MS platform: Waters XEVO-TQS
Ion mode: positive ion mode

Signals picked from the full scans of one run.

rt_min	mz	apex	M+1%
12.18	228.847	1.3e8	-
12.21	283.020	9.6e7	-
12.21	283.276	9.5e7	-
12.21	283.212	9.4e7	-
12.21	283.148	9.0e7	-
12.21	283.340	9.0e7	-
12.21	283.084	8.8e7	-
12.21	282.956	8.6e7	-
12.21	283.468	8.4e7	-
12.21	283.404	8.2e7	-
12.21	282.892	7.7e7	-
12.21	282.828	7.7e7	-
12.21	282.764	7.4e7	-
12.21	283.532	6.5e7	-
12.23	228.975	1.3e8	-
12.23	228.911	1.3e8	-
12.23	229.359	1.3e8	-
12.25	675.118	7.5e7	-
12.30	228.783	1.3e8	-
12.30	228.847	1.3e8	-
12.31	229.359	1.3e8	-
12.40	228.783	1.3e8	-
12.45	674.157	1.3e8	-
12.46	228.847	1.3e8	-
12.48	229.359	1.3e8	-
12.65	229.103	1.3e8	-
12.65	229.295	1.3e8	-
12.72	228.783	1.3e8	-
12.77	674.221	1.3e8	-
12.78	674.414	1.3e8	-
12.78	229.359	1.3e8	-
12.80	674.478	1.3e8	-
12.85	364.980	1.3e8	-
12.97	674.349	1.3e8	-
12.97	228.975	1.3e8	-
12.97	229.231	1.3e8	-
12.97	229.039	1.3e8	-
12.98	229.359	1.3e8	-
12.98	675.310	7.0e7	-
13.05	674.670	1.3e8	-
13.07	674.541	1.3e8	-
13.07	229.295	1.3e8	-
13.07	229.231	1.3e8	-
13.07	674.029	1.1e8	-
13.07	674.798	1.0e8	-
13.07	673.965	8.8e7	-
13.07	675.246	7.0e7	-
13.10	228.975	1.3e8	-
13.10	228.911	1.3e8	-
13.10	675.566	6.3e7	-
13.15	365.108	1.3e8	-
13.17	675.502	6.3e7	-
13.18	228.847	1.3e8	-
13.18	228.975	1.3e8	-
13.18	365.044	1.3e8	-
13.20	228.911	1.3e8	-
13.22	365.108	1.3e8	-
13.22	364.916	1.3e8	-
13.22	229.103	1.3e8	-
13.22	674.734	1.2e8	-
13.23	674.093	1.2e8	-
13.23	674.926	8.2e7	-
13.23	674.990	7.7e7	-
13.23	675.054	7.6e7	-
13.25	674.606	1.3e8	-
13.25	229.295	1.3e8	-
13.25	229.231	1.3e8	-
13.25	229.039	1.3e8	-
13.25	674.862	8.8e7	-
13.25	675.374	6.3e7	-
13.27	365.236	1.3e8	-
13.27	365.172	1.3e8	-
13.27	364.980	1.3e8	-
13.28	364.852	1.3e8	-
13.28	365.044	1.3e8	-
13.35	365.172	1.3e8	-
13.35	364.916	1.3e8	-
13.35	365.108	1.3e8	-
13.35	365.044	1.3e8	-
13.35	364.980	1.3e8	-
13.35	229.295	1.3e8	-
13.37	229.039	1.3e8	-
13.42	365.236	1.3e8	-
13.42	228.975	1.3e8	-
13.43	229.167	1.3e8	-
13.43	229.295	1.3e8	-
13.45	364.980	1.3e8	-
13.45	229.231	1.3e8	-
13.45	675.182	7.1e7	-
13.47	365.108	1.3e8	-
13.47	229.039	1.3e8	-
13.48	365.172	1.3e8	-
13.48	365.236	1.3e8	-
13.48	228.847	1.3e8	-
13.48	365.044	1.3e8	-
13.52	228.911	1.3e8	-
13.52	228.975	1.3e8	-
13.57	228.335	1.3e8	-
13.57	228.014	1.3e8	-
13.57	228.399	1.3e8	-
13.57	227.950	1.3e8	-
13.57	228.463	1.3e8	-
13.57	227.886	1.3e8	-
13.57	228.527	1.2e8	-
13.57	227.822	1.2e8	-
13.57	227.758	9.5e7	-
13.57	227.694	7.1e7	-
13.58	228.270	1.3e8	-
13.58	228.142	1.3e8	-
13.58	229.103	1.3e8	-
13.58	229.231	1.3e8	-
13.58	228.206	1.3e8	-
13.58	228.078	1.3e8	-
13.58	228.591	1.3e8	-
13.58	675.438	6.3e7	-
13.60	371.255	6.3e7	-
13.60	371.127	6.0e7	-
13.63	229.039	1.3e8	-
13.65	228.911	1.3e8	-
13.65	365.108	1.3e8	-
13.65	365.172	1.3e8	-
13.67	364.980	1.3e8	-
13.67	371.191	6.3e7	-
13.68	228.975	1.3e8	-
13.68	229.359	1.3e8	-
13.68	663.466	1.0e8	-
13.68	663.082	9.0e7	-
13.68	663.018	7.6e7	-
13.68	662.954	7.1e7	-
13.68	663.722	6.9e7	-
13.68	371.319	6.4e7	-
13.70	663.338	1.1e8	-
13.70	663.402	1.1e8	-
13.70	663.274	1.0e8	-
13.70	663.210	1.0e8	-
13.70	663.594	9.2e7	-
13.70	663.146	9.2e7	-
13.70	663.530	9.1e7	-
13.70	663.658	8.1e7	-
13.72	365.044	1.3e8	-
13.72	365.108	1.3e8	-
13.72	663.914	6.3e7	-
13.73	229.295	1.3e8	-
13.77	365.236	1.3e8	-
13.78	228.975	1.3e8	-
13.78	365.108	1.3e8	-
13.80	365.044	1.3e8	-
13.80	364.980	1.3e8	-
13.80	365.172	1.3e8	-
13.82	365.300	1.3e8	-
13.90	365.044	1.3e8	-
13.94	365.172	1.3e8	-
13.94	457.117	1.3e8	-
13.94	457.245	1.3e8	-
13.94	229.167	1.3e8	-
13.95	365.236	1.3e8	-
13.95	456.861	1.3e8	-
13.95	456.925	1.3e8	-
13.95	456.989	1.3e8	-
13.95	457.053	1.3e8	-
13.95	457.181	1.3e8	-
13.95	365.300	1.3e8	-
13.95	457.309	1.3e8	-
13.95	457.373	1.3e8	-
13.95	457.437	1.3e8	-
13.95	457.501	1.3e8	-
13.95	457.565	1.3e8	-
13.95	364.980	1.3e8	-
13.97	456.797	1.3e8	-
13.97	457.629	1.3e8	-
13.99	457.693	1.3e8	-
14.00	457.757	1.3e8	-
14.02	456.732	1.3e8	-
14.02	457.821	1.3e8	-
14.02	457.949	1.3e8	-
14.02	317.085	1.0e8	-
14.02	317.213	1.0e8	-
14.02	317.021	9.9e7	-
14.02	316.957	8.8e7	-
14.02	316.829	8.0e7	-
14.02	317.534	7.5e7	-
14.02	162.952	6.5e7	-
14.02	435.155	6.3e7	-
14.04	457.885	1.3e8	-
14.04	458.013	1.3e8	-
14.04	458.141	1.3e8	-
14.04	317.149	9.5e7	-
14.04	316.893	8.4e7	-
14.04	458.717	7.7e7	-
14.04	435.219	6.6e7	-
14.04	145.213	6.5e7	-
14.04	145.021	6.4e7	-
14.04	163.336	6.2e7	-
14.05	458.397	1.3e8	-
14.05	458.461	1.3e8	-
14.05	458.333	1.3e8	-
14.05	458.269	1.3e8	-
14.05	458.077	1.3e8	-
14.05	458.205	1.3e8	-
14.05	458.525	1.3e8	-
